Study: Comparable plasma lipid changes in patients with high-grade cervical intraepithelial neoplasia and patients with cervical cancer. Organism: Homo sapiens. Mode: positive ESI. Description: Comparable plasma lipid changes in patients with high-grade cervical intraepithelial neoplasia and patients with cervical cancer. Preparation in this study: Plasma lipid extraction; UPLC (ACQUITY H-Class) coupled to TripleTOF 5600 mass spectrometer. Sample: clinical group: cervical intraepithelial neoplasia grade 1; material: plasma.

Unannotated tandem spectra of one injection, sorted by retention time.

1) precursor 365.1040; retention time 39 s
59.064 | 3 / 82.953 | 3
84.088 | 3 / 189.079 | 3
203.048 | 3 / 222.134 | 3
222.888 | 3 / 249.899 | 3
264.141 | 3 / 282.173 | 3
302.105 | 3 / 323.205 | 7
365.099 | 100 / 365.108 | 85

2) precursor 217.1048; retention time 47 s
98.974 | 18 / 111.113 | 7
155.069 | 11 / 158.010 | 33
158.015 | 33 / 217.103 | 100
217.107 | 78

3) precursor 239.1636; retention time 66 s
84.081 | 11 / 89.062 | 11
89.066 | 17 / 133.081 | 17
155.084 | 11 / 179.141 | 27
179.145 | 27 / 212.938 | 5
221.136 | 5 / 221.151 | 5
221.170 | 5 / 239.164 | 100

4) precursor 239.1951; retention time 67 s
84.081 | 28 / 89.059 | 28
179.141 | 100 / 179.145 | 72
195.122 | 28 / 197.092 | 44
203.108 | 14 / 203.144 | 14
211.140 | 14 / 211.160 | 14

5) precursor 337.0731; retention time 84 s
59.060 | 26 / 59.065 | 42
59.079 | 10 / 337.075 | 100

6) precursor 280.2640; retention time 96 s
149.022 | 100 / 149.027 | 73
150.024 | 92 / 150.027 | 82
150.036 | 17 / 205.085 | 34
205.089 | 29 / 206.079 | 17
206.088 | 46

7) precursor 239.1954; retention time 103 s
89.056 | 65 / 89.063 | 100
133.085 | 100 / 151.093 | 65
194.933 | 65 / 197.091 | 65
239.197 | 100

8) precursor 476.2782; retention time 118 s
59.060 | 4 / 335.243 | 8
335.264 | 17 / 458.271 | 17
459.264 | 8 / 468.288 | 4
476.275 | 100 / 476.281 | 79

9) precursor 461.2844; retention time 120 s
59.060 | 21 / 59.065 | 31
184.883 | 5 / 332.852 | 5
334.902 | 5 / 338.973 | 5
369.969 | 5 / 371.654 | 5
373.000 | 5 / 378.962 | 5
381.325 | 5 / 388.090 | 5
461.282 | 100

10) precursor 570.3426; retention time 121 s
133.085 | 33 / 177.109 | 16
371.226 | 33 / 482.933 | 16
508.771 | 16 / 553.415 | 33
570.340 | 100

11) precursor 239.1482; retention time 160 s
59.075 | 4 / 133.080 | 7
133.088 | 11 / 177.118 | 11
195.120 | 7 / 197.091 | 7
220.998 | 4 / 221.107 | 4
221.133 | 4 / 221.149 | 4
222.123 | 7 / 222.163 | 4
239.147 | 100

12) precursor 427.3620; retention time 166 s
59.060 | 5 / 59.069 | 5
213.120 | 5 / 283.016 | 5
312.243 | 5 / 344.155 | 5
367.020 | 5 / 367.160 | 5
367.724 | 5 / 368.141 | 5
368.193 | 5 / 368.293 | 5
369.218 | 5 / 427.359 | 100
427.368 | 100

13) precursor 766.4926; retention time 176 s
518.309 | 21 / 518.315 | 31
518.322 | 26 / 518.331 | 18
519.310 | 18 / 766.484 | 100
766.496 | 37

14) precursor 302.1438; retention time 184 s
59.062 | 5 / 88.118 | 5
216.951 | 5 / 217.124 | 5
219.922 | 5 / 239.132 | 5
239.998 | 5 / 241.991 | 5
242.077 | 5 / 242.966 | 5
243.111 | 5 / 260.957 | 11
285.233 | 11 / 287.759 | 5
302.140 | 100 / 302.147 | 95

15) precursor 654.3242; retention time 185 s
623.827 | 10 / 637.284 | 100
637.291 | 50 / 637.302 | 90
637.312 | 71 / 637.319 | 55
637.330 | 35

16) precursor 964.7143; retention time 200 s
130.936 | 3 / 212.197 | 3
873.727 | 3 / 902.772 | 3
902.879 | 3 / 903.014 | 3
911.415 | 3 / 947.675 | 6
964.710 | 78 / 964.727 | 100

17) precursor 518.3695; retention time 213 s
159.065 | 35 / 159.072 | 25
381.295 | 25 / 381.312 | 25
441.306 | 15 / 441.315 | 30
441.324 | 25 / 441.330 | 30
501.328 | 15 / 501.338 | 35
518.367 | 100

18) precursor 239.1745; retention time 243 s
50.017 | 16 / 89.058 | 67
89.062 | 51 / 133.085 | 67
151.104 | 33 / 183.110 | 33
197.097 | 33 / 239.177 | 100

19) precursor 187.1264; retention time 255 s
55.079 | 3 / 59.992 | 3
88.019 | 13 / 104.992 | 3
105.027 | 3 / 126.995 | 3
127.091 | 3 / 127.963 | 3
128.088 | 3 / 131.930 | 3
133.093 | 3 / 145.093 | 10
145.923 | 6 / 187.124 | 100
187.128 | 84

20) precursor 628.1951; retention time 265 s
223.061 | 13 / 241.071 | 13
371.090 | 25 / 371.098 | 46
371.106 | 25 / 371.117 | 17
445.122 | 21 / 445.137 | 21
593.155 | 8 / 611.190 | 8
628.192 | 100 / 628.199 | 63

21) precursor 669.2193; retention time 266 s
59.061 | 16 / 669.218 | 100

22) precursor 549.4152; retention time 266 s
177.111 | 5 / 489.251 | 10
540.890 | 10 / 540.896 | 10
540.906 | 23 / 540.916 | 10
541.402 | 5 / 549.407 | 100
549.414 | 58

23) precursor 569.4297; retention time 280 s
477.361 | 9 / 534.448 | 9
552.431 | 9 / 552.441 | 14
569.423 | 100 / 569.433 | 73

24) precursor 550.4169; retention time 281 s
59.061 | 5 / 133.082 | 16
497.436 | 10 / 533.433 | 10
541.892 | 16 / 541.909 | 21
550.411 | 69 / 550.421 | 100

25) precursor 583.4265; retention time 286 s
59.061 | 4 / 60.064 | 4
385.217 | 4 / 414.968 | 4
417.923 | 4 / 475.349 | 4
479.174 | 4 / 480.873 | 4
482.241 | 4 / 495.020 | 4
498.813 | 4 / 501.119 | 4
525.276 | 4 / 539.158 | 4
539.907 | 4 / 540.051 | 4
583.422 | 100 / 583.429 | 52

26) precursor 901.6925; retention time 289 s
618.929 | 5 / 653.762 | 5
653.827 | 5 / 758.297 | 5
789.143 | 5 / 808.735 | 5
809.406 | 5 / 818.500 | 5
837.359 | 5 / 901.680 | 62
901.688 | 61 / 901.697 | 100

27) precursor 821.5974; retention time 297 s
259.873 | 5 / 541.106 | 5
599.655 | 5 / 697.885 | 5
719.982 | 5 / 729.930 | 5
730.014 | 5 / 759.307 | 5
759.774 | 5 / 759.817 | 5
759.907 | 5 / 761.785 | 5
761.898 | 5 / 816.631 | 9
821.589 | 100 / 821.601 | 62
821.609 | 53

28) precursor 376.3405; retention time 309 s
109.111 | 5 / 267.261 | 11
267.273 | 17 / 341.298 | 33
341.306 | 55 / 341.319 | 28
359.299 | 17 / 359.305 | 33
359.310 | 95 / 359.318 | 100
359.323 | 45 / 376.342 | 39

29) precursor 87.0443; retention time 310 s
59.049 | 18 / 59.057 | 9
59.061 | 18 / 59.069 | 9
59.083 | 9 / 69.034 | 9
70.030 | 9 / 87.044 | 100

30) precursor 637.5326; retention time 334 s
628.951 | 25 / 637.526 | 91
637.541 | 100

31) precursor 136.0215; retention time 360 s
75.028 | 5 / 75.983 | 5
76.930 | 5 / 90.059 | 5
90.067 | 5 / 91.051 | 5
94.070 | 5 / 107.075 | 5
118.061 | 5 / 119.078 | 5
119.086 | 5 / 121.091 | 5
136.020 | 100 / 136.023 | 70

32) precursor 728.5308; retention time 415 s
89.062 | 6 / 728.524 | 100

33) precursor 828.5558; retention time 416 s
184.075 | 2 / 828.547 | 100
828.559 | 55

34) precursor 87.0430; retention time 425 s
59.047 | 49 / 59.051 | 100
59.061 | 51 / 69.042 | 24
70.029 | 24

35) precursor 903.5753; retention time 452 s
626.526 | 49 / 886.525 | 49
886.555 | 54 / 903.564 | 90
903.573 | 100

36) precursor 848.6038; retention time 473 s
571.523 | 22 / 571.537 | 62
571.544 | 78 / 571.550 | 49
571.557 | 62 / 571.564 | 36
831.547 | 48 / 831.568 | 61
831.592 | 52 / 831.616 | 22
848.603 | 100

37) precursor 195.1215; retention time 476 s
60.055 | 5 / 60.087 | 5
89.055 | 10 / 114.946 | 5
118.039 | 5 / 133.085 | 10
134.987 | 5 / 135.048 | 5
153.073 | 10 / 163.085 | 10
195.120 | 100

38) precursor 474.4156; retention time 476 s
59.059 | 22 / 59.063 | 17
59.070 | 11 / 412.922 | 5
416.343 | 11 / 416.357 | 33
416.363 | 55 / 416.369 | 39
416.378 | 39 / 474.409 | 100
474.415 | 61

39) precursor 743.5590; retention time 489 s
570.533 | 14 / 571.526 | 38
571.539 | 62 / 571.546 | 100
571.553 | 91 / 571.559 | 57
571.573 | 29 / 689.542 | 24
743.552 | 67 / 743.560 | 57

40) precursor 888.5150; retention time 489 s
783.535 | 9 / 783.562 | 18
830.551 | 9 / 830.584 | 18
844.548 | 12 / 888.502 | 92
888.514 | 71 / 888.523 | 100
